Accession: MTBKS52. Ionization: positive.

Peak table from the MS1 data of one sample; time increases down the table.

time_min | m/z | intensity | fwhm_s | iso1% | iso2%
0.08 | 128.953 | 4.2e1 | 10 | - | -
0.10 | 159.959 | 1.3e1 | 6 | - | -
0.17 | 186.961 | 2.8e1 | 7 | - | -
0.18 | 145.931 | 3.1e1 | 11 | - | -
0.21 | 130.966 | 3.6e1 | 3 | - | -
0.21 | 114.968 | 1.3e1 | 4 | - | -
0.25 | 149.957 | 1.2e1 | 4 | - | -
0.25 | 117.938 | 2.5e1 | 6 | - | -
0.26 | 112.959 | 1.2e1 | 10 | - | -
0.27 | 159.960 | 1.1e1 | 4 | - | -
0.29 | 142.960 | 1.1e1 | 6 | - | -
0.33 | 143.958 | 2.5e1 | 6 | - | -
0.36 | 117.938 | 2.6e1 | 4 | - | -
0.39 | 117.934 | 2.7e1 | 7 | - | -
0.41 | 128.950 | 3.7e1 | 8 | - | -
0.42 | 186.956 | 2.6e1 | 6 | - | -
0.46 | 107.955 | 1.3e1 | 6 | - | -
0.47 | 142.961 | 1.2e1 | 4 | - | -
0.48 | 128.954 | 3.9e1 | 16 | - | -
0.49 | 113.964 | 5.1e1 | 27 | - | -
0.49 | 118.942 | 2.0e1 | 4 | - | -
0.52 | 135.949 | 1.3e1 | 3 | - | -
0.52 | 107.948 | 1.1e1 | 5 | - | -
0.55 | 145.932 | 2.9e1 | 5 | - | -
0.57 | 139.969 | 1.4e1 | 9 | - | -
0.58 | 128.949 | 3.2e1 | 6 | - | -
0.59 | 158.962 | 7.2e1 | 13 | - | -
0.61 | 117.937 | 2.7e1 | 5 | - | -
0.62 | 128.953 | 3.4e1 | 3 | - | -
0.68 | 118.942 | 1.2e1 | 3 | - | -
0.70 | 301.895 | 4.4e1 | 4 | - | -
0.70 | 416.872 | 4.1e1 | 3 | - | -
0.70 | 132.998 | 3.7e1 | 2 | - | -
0.70 | 123.043 | 3.5e1 | 4 | - | -
0.70 | 814.787 | 2.0e1 | 3 | - | -
0.71 | 524.904 | 7.4e1 | 4 | - | -
0.71 | 270.948 | 7.3e1 | 4 | - | -
0.71 | 526.905 | 6.8e1 | 3 | - | -
0.71 | 555.855 | 6.1e1 | 3 | - | -
0.71 | 442.875 | 4.7e1 | 3 | - | -
0.71 | 117.944 | 4.4e1 | 4 | - | -
0.71 | 452.900 | 4.4e1 | 4 | - | -
0.71 | 110.266 | 4.1e1 | 3 | - | -
0.71 | 475.787 | 3.6e1 | 4 | - | -
0.71 | 582.894 | 3.1e1 | 2 | - | -
0.71 | 900.786 | 2.9e1 | 3 | - | -
0.71 | 704.775 | 2.7e1 | 3 | - | -
0.71 | 683.832 | 1.7e1 | 3 | - | -
0.71 | 698.830 | 1.6e1 | 3 | - | -
0.72 | 129.035 | 7.2e1 | 4 | - | -
0.72 | 327.897 | 5.9e1 | 3 | - | -
0.72 | 412.917 | 5.9e1 | 3 | - | -
0.72 | 528.883 | 5.4e1 | 3 | - | -
0.72 | 226.988 | 5.0e1 | 2 | - | -
0.72 | 100.024 | 4.2e1 | 4 | - | -
0.72 | 525.898 | 4.2e1 | 4 | - | -
0.72 | 610.893 | 3.2e1 | 4 | - | -
0.72 | 611.881 | 3.1e1 | 4 | - | -
0.72 | 145.945 | 2.9e1 | 4 | - | -
0.72 | 451.905 | 2.7e1 | 3 | - | -
0.72 | 149.956 | 2.2e1 | 5 | - | -
0.72 | 153.036 | 2.1e1 | 3 | - | -
0.72 | 569.856 | 1.9e1 | 4 | - | -
0.72 | 267.929 | 1.9e1 | 3 | - | -
0.73 | 115.989 | 3.5e1 | 3 | - | -
0.73 | 105.005 | 3.2e1 | 5 | - | -
0.73 | 110.310 | 1.7e1 | 3 | - | -
0.74 | 244.875 | 6.0e1 | 4 | - | -
0.74 | 105.965 | 1.5e1 | 5 | - | -
0.77 | 596.747 | 8.0e1 | 3 | - | -
0.77 | 578.766 | 6.6e1 | 3 | - | -
0.77 | 428.822 | 5.8e1 | 3 | - | -
0.78 | 360.831 | 7.4e1 | 2 | - | -
0.78 | 258.904 | 6.3e1 | 4 | - | -
0.79 | 1123.484 | 4.2e1 | 3 | - | -
0.79 | 432.782 | 6.1e1 | 4 | - | -
0.79 | 1252.436 | 5.1e1 | 3 | - | -
0.79 | 1040.495 | 5.0e1 | 2 | - | -
0.80 | 450.752 | 7.5e1 | 3 | - | -
0.80 | 984.544 | 5.3e1 | 2 | - | -
0.85 | 131.054 | 7.8e1 | 3 | - | -
0.85 | 120.068 | 6.8e1 | 4 | - | -
0.86 | 176.887 | 2.7e1 | 5 | - | -
0.87 | 177.066 | 4.8e1 | 5 | - | -
0.87 | 169.057 | 3.9e1 | 2 | - | -
0.87 | 118.087 | 3.4e1 | 3 | - | -
0.89 | 305.971 | 2.7e1 | 4 | - | -
0.90 | 249.034 | 5.1e1 | 2 | - | -
0.90 | 304.155 | 2.5e1 | 4 | - | -
0.92 | 265.020 | 7.4e1 | 5 | - | -
0.93 | 225.014 | 3.0e1 | 3 | - | -
0.94 | 109.029 | 7.8e1 | 2 | - | -
0.94 | 432.173 | 4.1e1 | 3 | - | -
0.95 | 152.056 | 7.6e1 | 2 | - | -
0.95 | 883.261 | 6.5e1 | 2 | - | -
0.95 | 136.062 | 5.6e1 | 2 | - | -
0.95 | 115.039 | 4.4e1 | 5 | - | -
0.95 | 462.183 | 4.4e1 | 4 | - | -
0.95 | 561.210 | 3.4e1 | 2 | - | -
0.95 | 1227.346 | 3.3e1 | 3 | - | -
